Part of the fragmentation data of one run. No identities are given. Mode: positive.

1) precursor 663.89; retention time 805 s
411.247:65 415.091:64 446.737:53 450.115:30 459.160:70 483.047:74 535.342:66 557.746:77 565.453:38 603.155:44 607.010:100 620.233:59 627.964:59 645.926:33

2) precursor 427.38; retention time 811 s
128.980:30 135.894:5 141.062:5 269.052:100 287.039:41 323.119:11 365.222:3 367.390:3 383.234:3 390.983:3 406.155:4 409.119:3 409.986:8 415.078:3

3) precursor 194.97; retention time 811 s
57.942:14 88.927:23 133.019:35 134.915:100 136.143:8 137.013:8 138.084:18 149.013:35 150.979:11 152.847:15 162.969:17 166.170:15 173.922:12 176.961:57

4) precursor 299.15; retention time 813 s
136.098:5 164.944:20 230.287:12 230.895:9 239.203:100 245.250:7 253.194:9 254.180:6 256.006:7 263.312:8 270.979:7 280.741:35 282.352:5 284.314:10

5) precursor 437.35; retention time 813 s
195.090:4 212.150:31 269.179:4 284.269:4 324.869:4 371.183:4 390.680:6 391.256:14 392.048:100 396.150:5 408.832:3 419.150:21 420.289:30 428.677:4

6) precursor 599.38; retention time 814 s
221.109:61 273.245:21 279.304:23 294.315:17 295.759:81 339.991:59 426.898:74 515.615:17 528.172:39 569.085:28 580.693:55 582.085:32 590.604:100 591.135:40

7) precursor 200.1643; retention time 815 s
80.998:8 96.963:11 109.972:8 114.033:9 128.876:11 137.062:11 141.041:11 144.915:8 154.974:13 156.012:32 158.969:24 159.952:68 179.921:16 183.058:100

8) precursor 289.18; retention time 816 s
159.100:12 169.047:7 171.113:8 187.146:6 196.055:6 211.114:25 212.997:9 215.137:8 229.060:100 233.072:85 247.125:19 247.943:6 253.248:6 271.117:94

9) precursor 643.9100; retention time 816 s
199.024:57 221.233:17 251.215:61 264.896:23 309.329:15 338.699:15 388.128:15 398.279:15 612.811:100 625.337:52 625.897:34 626.474:50 627.103:65 634.706:70

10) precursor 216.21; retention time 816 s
121.874:2 131.174:2 134.007:10 145.906:4 148.185:3 156.069:4 169.200:2 170.091:2 171.862:2 174.938:33 188.049:8 195.078:11 197.984:100 198.999:34

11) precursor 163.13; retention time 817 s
54.977:2 72.882:8 100.876:8 104.982:4 106.941:100 108.954:2 110.890:1 118.873:2 120.029:2 120.857:14 121.861:53 140.018:10 145.012:26

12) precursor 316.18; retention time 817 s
179.177:9 185.984:16 200.197:10 221.169:12 241.163:14 241.801:38 253.303:14 270.340:12 270.919:18 274.813:30 277.783:14 298.059:13 298.880:100 306.837:24

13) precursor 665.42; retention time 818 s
286.991:10 328.954:6 377.294:10 471.737:20 509.141:13 519.405:9 521.488:22 576.076:25 582.258:10 629.254:15 634.472:6 646.894:100 647.527:26 648.445:74

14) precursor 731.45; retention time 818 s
221.105:57 229.860:26 283.169:34 462.072:72 485.150:100 547.037:38 571.315:99 573.236:90 582.902:40 625.531:31 634.417:10 678.786:30

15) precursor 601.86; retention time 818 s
188.202:29 284.258:84 311.333:4 345.276:20 473.853:19 510.926:34 521.738:28 554.411:46 555.065:100 583.536:46 584.192:88

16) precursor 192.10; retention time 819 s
118.135:3 118.949:13 119.989:15 146.103:13 148.079:10 150.014:6 150.827:21 155.967:1 164.044:100 168.817:3 170.811:1 173.996:4 174.968:1

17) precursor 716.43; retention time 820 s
405.130:14 411.230:36 500.753:28 515.685:63 517.250:6 533.476:18 597.694:100 608.996:59 640.093:39 658.429:34 681.250:6 698.354:73 703.715:25

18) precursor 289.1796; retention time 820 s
146.055:8 169.010:6 186.992:9 212.098:15 227.815:13 229.128:12 230.110:63 233.005:32 234.125:51 244.227:9 248.222:16 271.088:12 272.099:100 275.345:8

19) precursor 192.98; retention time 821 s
117.121:1 117.977:4 118.969:10 119.974:11 120.899:2 133.124:2 146.090:8 147.089:1 148.094:5 150.927:1 151.811:100 164.095:69 165.038:11 175.003:3

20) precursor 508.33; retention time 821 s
220.904:7 299.141:4 305.748:4 330.279:7 339.783:6 395.130:8 395.981:13 426.768:5 462.316:4 471.807:4 490.301:11 491.189:4 496.872:100 499.495:4

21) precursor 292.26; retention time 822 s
100.020:4 120.955:5 138.179:7 154.099:5 156.198:20 168.091:8 219.029:5 222.231:38 224.163:100 247.111:4 250.864:12 272.083:4 274.268:8 275.132:7

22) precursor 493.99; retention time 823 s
229.945:9 283.137:4 305.872:7 335.165:5 338.137:4 407.985:11 428.118:3 446.991:14 473.394:7 474.000:5 475.083:10 476.904:3 482.372:100 483.418:4

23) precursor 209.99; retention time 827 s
108.998:7 115.112:7 121.029:14 127.061:100 127.981:30 129.016:22 150.070:14 151.197:11 154.135:81 175.108:9 186.801:13 191.195:42 193.235:35 201.209:18

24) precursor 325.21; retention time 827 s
209.043:1 212.131:2 213.062:5 225.172:1 245.089:1 266.949:2 268.205:31 269.106:100 280.184:3 282.160:2 284.089:2 293.217:3 307.170:10

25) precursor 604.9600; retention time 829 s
184.055:36 309.297:15 379.277:22 442.976:32 490.308:100 505.203:25 529.564:87 547.421:56 558.077:24 559.201:33 561.146:30 574.409:27 587.107:57 590.041:30

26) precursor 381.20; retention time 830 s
142.992:2 161.035:1 224.996:3 230.913:4 233.278:2 239.291:2 291.193:57 309.236:4 327.041:42 335.274:6 344.421:7 345.018:100 353.071:2 363.089:87

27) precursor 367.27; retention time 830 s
114.865:9 175.060:100 193.202:12 233.108:53 251.187:24 253.016:16 272.975:18 284.352:15 290.943:28 305.080:8 309.223:32 320.841:8 349.114:41 350.274:18

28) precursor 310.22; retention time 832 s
145.153:5 169.031:5 172.037:5 202.992:11 226.115:12 240.060:8 265.157:6 268.182:5 268.951:20 273.869:9 282.231:7 292.221:8 293.014:100 298.005:8

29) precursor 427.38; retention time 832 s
129.000:27 268.998:100 287.157:27 301.285:9 323.195:4 338.749:9 339.910:4 367.253:4 382.290:6 391.878:5 392.441:7 407.206:7 409.272:6 410.020:46

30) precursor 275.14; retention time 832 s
117.034:6 172.793:4 176.038:5 202.092:7 211.122:5 215.103:7 217.081:7 229.176:8 233.820:4 234.985:5 239.273:11 257.204:100 258.202:15 266.064:10

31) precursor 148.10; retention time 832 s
73.023:3 103.873:12 120.009:7 126.928:100 129.877:3 136.119:49 140.033:21 144.903:16

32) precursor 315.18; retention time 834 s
139.144:6 185.234:14 196.849:7 228.236:7 235.085:8 241.143:53 251.181:17 255.190:100 259.261:20 277.050:17 279.132:28 287.139:5 297.095:78 298.057:9

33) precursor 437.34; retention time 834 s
150.115:4 214.980:3 239.248:2 255.316:3 331.110:2 345.347:3 377.234:4 383.176:2 391.055:21 392.087:100 401.226:10 405.261:3 408.255:1 419.191:19

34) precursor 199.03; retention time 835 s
68.908:52 80.935:43 82.940:100 92.963:43 94.968:35 96.988:84 99.948:26 107.003:57 111.075:36 113.988:28 120.992:54 157.928:92 163.130:25 181.118:27

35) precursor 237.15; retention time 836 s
118.981:4 121.051:4 130.850:4 134.987:7 149.006:6 159.066:100 160.897:6 163.107:8 173.194:8 177.115:46 180.981:38 191.044:7 201.011:7 219.048:47

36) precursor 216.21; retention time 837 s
71.031:3 75.901:3 96.114:4 113.988:4 131.119:3 157.169:5 170.036:4 171.121:34 174.908:45 180.046:5 184.090:17 197.905:100 198.980:55 203.981:5

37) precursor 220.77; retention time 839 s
95.096:17 162.798:19 174.958:23 176.092:13 177.024:26 179.136:22 180.036:23 183.086:12 200.176:23 201.988:28 202.994:100 204.123:55 206.767:16 212.085:22

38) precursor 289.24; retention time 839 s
106.952:5 144.883:24 156.106:8 159.142:6 173.190:13 216.175:6 233.038:23 243.127:23 245.175:6 247.016:17 247.868:20 253.132:18 271.106:100 272.215:8

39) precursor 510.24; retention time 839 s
144.110:1 227.062:2 277.193:2 348.063:2 351.143:60 369.052:100 429.073:4 431.368:1 438.784:2 449.330:7 474.224:3 492.036:47 493.399:4 498.902:10

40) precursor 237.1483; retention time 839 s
132.999:13 152.940:7 160.189:10 161.016:6 162.920:9 179.153:11 180.999:4 189.095:8 193.045:5 196.988:18 197.978:12 202.945:16 218.229:5 221.024:100

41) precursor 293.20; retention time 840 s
100.904:100 156.914:6 159.121:9 203.178:4 217.085:11 222.004:5 233.186:6 235.013:5 247.168:5 251.846:25 257.033:7 275.210:28 276.158:4 278.114:8

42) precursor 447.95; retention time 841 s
215.126:12 311.171:33 349.335:28 391.385:29 394.274:60 400.847:97 406.122:14 407.014:16 411.454:14 412.115:48 429.204:100 430.104:38 431.240:36 431.925:23

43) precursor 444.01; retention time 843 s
273.074:35 329.864:40 340.243:23 344.323:18 378.196:19 397.215:17 408.957:16 420.984:17 421.835:16 423.005:22 425.846:36 426.502:100 432.851:55 435.261:39

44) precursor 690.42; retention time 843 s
504.463:42 505.124:100 635.233:26 645.668:27 646.667:3 654.233:12 658.066:25

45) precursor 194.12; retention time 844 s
57.966:8 134.968:30 137.977:2 150.143:1 151.985:9 152.913:100 159.051:2 165.969:5 170.853:3 173.069:3 176.178:5 177.124:3 181.919:1

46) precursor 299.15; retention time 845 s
160.947:15 165.108:40 198.217:28 201.238:16 232.999:9 240.303:10 253.147:23 256.863:19 258.102:9 263.025:62 268.149:28 279.227:9 281.097:100 287.160:15

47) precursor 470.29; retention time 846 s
158.143:1 171.086:1 215.240:17 257.968:3 305.995:4 310.750:1 356.129:3 374.199:1 400.011:1 435.267:66 452.055:3 453.217:100 457.989:6

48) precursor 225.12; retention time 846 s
82.892:100 125.084:36 143.172:33 148.981:17 165.055:21 166.130:12 169.001:13 178.977:14 181.159:12 183.811:60 197.198:12 204.000:26 207.117:76 208.104:15

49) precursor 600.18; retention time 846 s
221.038:3 273.694:11 437.805:6 480.395:5 482.720:8 542.156:5 556.354:5 564.311:4 565.393:8 569.344:4 582.121:100 582.635:23 590.651:7 591.233:13

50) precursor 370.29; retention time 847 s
123.008:100 154.118:29 199.115:27 216.757:18 259.113:30 287.162:20 294.157:13 306.990:18 324.970:27 328.077:26 329.963:11 352.015:17 352.785:16 370.294:9

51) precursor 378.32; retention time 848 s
145.060:28 216.821:10 263.156:9 268.990:12 289.010:43 315.080:7 332.826:10 336.857:6 342.938:9 358.083:14 360.122:16 360.983:100 362.148:8 369.173:11

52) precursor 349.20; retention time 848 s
157.122:4 184.827:7 191.145:13 211.139:6 214.887:5 219.254:4 251.227:8 267.244:6 269.151:3 285.057:19 289.008:3 307.966:8 313.180:9 331.186:100

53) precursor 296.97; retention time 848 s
119.072:5 145.119:6 201.069:8 214.113:7 228.177:8 237.187:18 243.017:12 244.156:10 251.121:32 261.262:27 278.035:22 279.140:100 280.070:12 281.088:22

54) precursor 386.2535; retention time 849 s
143.127:20 157.198:26 187.098:15 199.135:32 217.096:38 279.153:29 297.151:74 315.184:100 322.816:28 332.675:99 333.211:67 351.026:28 369.187:68 371.303:23

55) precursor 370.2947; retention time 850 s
121.094:6 123.139:100 124.083:12 128.992:10 138.999:8 147.044:16 154.169:27 199.103:39 199.975:9 216.817:17 240.986:8 259.106:27 311.063:10 353.201:16

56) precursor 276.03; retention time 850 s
157.132:6 196.229:12 198.914:7 212.995:5 216.216:5 216.892:6 233.149:16 234.941:100 240.739:7 251.207:14 252.257:11 257.902:20 258.917:15 263.992:6

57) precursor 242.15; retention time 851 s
109.003:6 123.162:3 148.915:10 178.064:6 184.878:8 197.056:8 200.129:10 201.055:12 204.084:10 210.161:5 214.111:12 224.002:32 225.137:100 228.283:6

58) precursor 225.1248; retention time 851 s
82.957:62 119.931:8 126.088:50 144.096:36 165.910:12 170.176:49 184.182:16 184.857:100 187.901:9 205.147:19 207.989:80 209.178:11 210.160:8 217.064:19

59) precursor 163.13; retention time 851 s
54.948:1 72.961:10 88.984:45 90.951:25 92.942:1 101.000:5 104.985:8 106.941:100 116.947:2 120.884:36 135.145:7 142.012:12 145.060:24 151.938:6

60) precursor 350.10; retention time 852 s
138.995:6 211.216:6 223.253:5 269.303:5 281.236:26 284.062:8 290.284:6 303.989:54 309.024:100 326.908:11 331.070:5 332.229:7 333.099:9 337.389:8

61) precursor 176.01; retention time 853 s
80.979:6 129.950:8 130.852:6 133.968:5 134.910:5 143.141:5 144.177:10 147.981:6 155.162:100 155.891:9 157.996:15 159.066:10 164.027:51 167.005:5

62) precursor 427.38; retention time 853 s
129.049:19 146.920:8 251.234:9 268.902:100 287.013:38 301.028:5 308.752:2 373.032:4 374.078:3 381.030:4 389.289:2 391.228:12 409.061:14 410.021:14

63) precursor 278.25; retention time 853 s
200.870:17 219.117:100 221.107:1 229.163:1 233.105:4 236.890:4 241.999:1 242.900:2 246.066:1 250.075:1 255.199:1 260.229:7 266.232:2

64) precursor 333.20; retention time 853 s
161.203:18 168.887:6 171.019:6 185.125:10 189.224:7 199.131:8 201.062:12 227.050:7 258.997:15 273.129:14 279.223:8 287.046:10 297.057:44 315.197:100

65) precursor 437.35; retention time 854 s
148.929:3 280.084:2 297.368:2 299.938:3 330.977:2 386.859:4 390.931:24 392.150:100 395.090:2 401.191:3 402.178:2 419.236:14 420.431:2 428.316:5

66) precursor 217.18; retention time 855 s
73.070:10 106.973:11 126.940:63 145.176:10 171.117:21 173.080:35 173.968:10 175.209:12 175.939:23 185.170:18 189.058:27 199.100:100 199.981:21 208.216:12

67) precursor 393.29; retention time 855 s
148.999:27 149.913:100 151.008:40 167.942:14 168.926:27 228.896:12 260.957:9 279.955:35 281.176:26 346.893:23 357.305:25 374.386:12 375.214:24 376.021:31

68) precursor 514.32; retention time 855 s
215.152:11 339.334:2 386.992:1 391.107:4 400.314:2 435.027:2 479.219:55 497.038:100 505.239:3 505.816:2 506.449:1

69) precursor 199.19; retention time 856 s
80.887:4 83.008:3 96.973:4 97.946:7 107.942:6 110.925:5 122.076:4 129.099:5 142.931:7 157.120:9 157.973:100 171.112:7 178.043:5 180.972:18

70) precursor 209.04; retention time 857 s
109.002:12 127.145:100 135.086:11 149.009:28 150.144:10 153.058:14 164.046:20 167.076:27 167.998:19 181.116:29 185.831:14 190.218:10 191.116:98 197.031:22

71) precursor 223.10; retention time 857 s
72.053:4 82.926:9 125.010:5 163.128:14 165.012:3 166.970:12 176.900:100 181.070:4 181.895:11 185.149:5 191.159:3 199.944:4 201.870:4 204.998:24

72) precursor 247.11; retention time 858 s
104.848:100 123.961:28 129.066:8 131.075:7 171.193:28 173.186:31 183.089:7 186.134:10 187.167:12 201.044:15 205.200:25 219.147:11 225.976:15 229.060:91

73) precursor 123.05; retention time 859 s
66.988:20 81.106:100 82.051:12 95.027:52 99.917:3

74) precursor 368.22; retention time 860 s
121.063:2 134.936:17 149.010:15 163.163:7 175.156:2 191.083:100 199.890:3 268.176:2 284.070:1 327.093:7 333.189:1 340.077:1 350.166:3 351.228:2

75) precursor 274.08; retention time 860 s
146.088:18 157.157:26 186.991:40 196.146:32 202.949:14 212.243:14 214.870:10 229.008:98 230.210:10 232.885:46 241.065:27 255.014:37 256.101:100 264.705:14

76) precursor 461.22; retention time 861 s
335.046:100 336.128:24

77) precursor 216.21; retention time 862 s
106.004:5 112.078:7 155.072:25 159.136:2 161.104:2 170.063:7 171.163:16 174.950:45 180.134:6 184.057:4 197.880:100 198.987:43 205.173:6 207.105:15

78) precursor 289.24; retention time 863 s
90.924:9 131.130:13 145.015:13 147.093:14 159.077:14 184.947:12 231.221:11 233.101:52 242.954:13 244.176:14 247.907:47 253.184:39 261.278:19 271.187:100

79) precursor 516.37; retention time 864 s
277.290:3 325.031:3 354.340:4 379.038:4 400.366:4 423.123:6 435.157:4 443.850:4 463.062:4 476.245:4 481.209:11 498.498:19 499.152:100 500.723:14

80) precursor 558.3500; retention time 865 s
215.260:13 303.192:3 347.321:5 381.176:2 391.177:6 435.241:7 453.231:2 482.310:2 497.411:2 505.163:3 512.422:1 523.206:100 540.721:3 541.269:56

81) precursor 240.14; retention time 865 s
103.075:1 133.857:1 151.949:69 170.006:1 180.181:1 195.064:11 198.979:5 217.174:1 219.256:6 222.192:12 223.081:100

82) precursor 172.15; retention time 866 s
72.000:11 88.068:9 88.895:100 89.909:71 111.927:5 115.951:8 125.878:95 129.981:6 130.897:15 144.102:13 150.907:11 152.031:5 154.046:30 155.020:62

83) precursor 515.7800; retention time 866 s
205.250:5 271.198:38 279.213:12 433.141:38 443.038:28 450.400:41 479.206:26 491.750:38 497.174:76 498.671:53 499.410:100

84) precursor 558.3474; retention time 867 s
215.225:30 216.076:11 332.033:6 348.402:9 365.077:11 392.092:5 425.517:7 431.457:18 494.258:5 501.209:5 523.233:50 524.364:97 541.119:79 542.017:100

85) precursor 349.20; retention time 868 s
149.184:9 159.133:29 190.897:12 205.177:22 232.933:13 241.197:8 260.227:15 287.004:7 303.199:9 307.179:11 307.742:8 309.937:20 313.316:28 331.068:100

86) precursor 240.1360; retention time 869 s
104.995:8 109.003:8 152.954:32 181.054:8 191.161:20 196.113:9 200.053:56 205.051:51 209.135:20 219.979:17 223.095:100 224.150:47 228.951:8 233.921:12

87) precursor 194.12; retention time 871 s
57.912:4 119.141:1 134.939:31 138.110:3 151.946:11 152.823:100 165.949:5 170.953:4 176.007:11 177.048:2

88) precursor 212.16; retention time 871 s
100.023:6 111.944:3 119.040:5 121.065:8 128.119:4 131.013:8 149.114:39 159.084:3 166.996:15 170.193:23 170.945:7 189.055:3 194.094:100 194.774:5

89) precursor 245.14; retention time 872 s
83.043:3 84.893:2 97.101:3 100.950:2 104.994:1 110.906:41 123.109:1 124.931:5 128.920:13 150.943:3 169.014:68 187.022:100 200.013:10 227.041:46

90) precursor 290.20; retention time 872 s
146.116:7 162.168:12 215.195:9 227.108:18 230.043:13 234.000:2 241.203:15 245.307:100 246.864:16 248.155:29 248.883:47 253.974:19 271.909:20 273.147:96

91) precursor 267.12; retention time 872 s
77.061:10 148.960:20 155.006:16 162.973:17 185.176:21 192.150:13 209.261:9 213.168:9 217.176:16 224.286:12 229.797:18 231.161:21 243.898:19 249.219:100

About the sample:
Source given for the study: sea water
Acquired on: TSQ Vantage (Thermo Scientific)
Setting: coastal bay, surface water
Material: surface seawater
Method: reverse phase LC, TSQ Vantage SRM, ESI
Study: MetaboLights MTBLS293 - GNPS Metabolites from surface seawater collected in Narragansett Bay
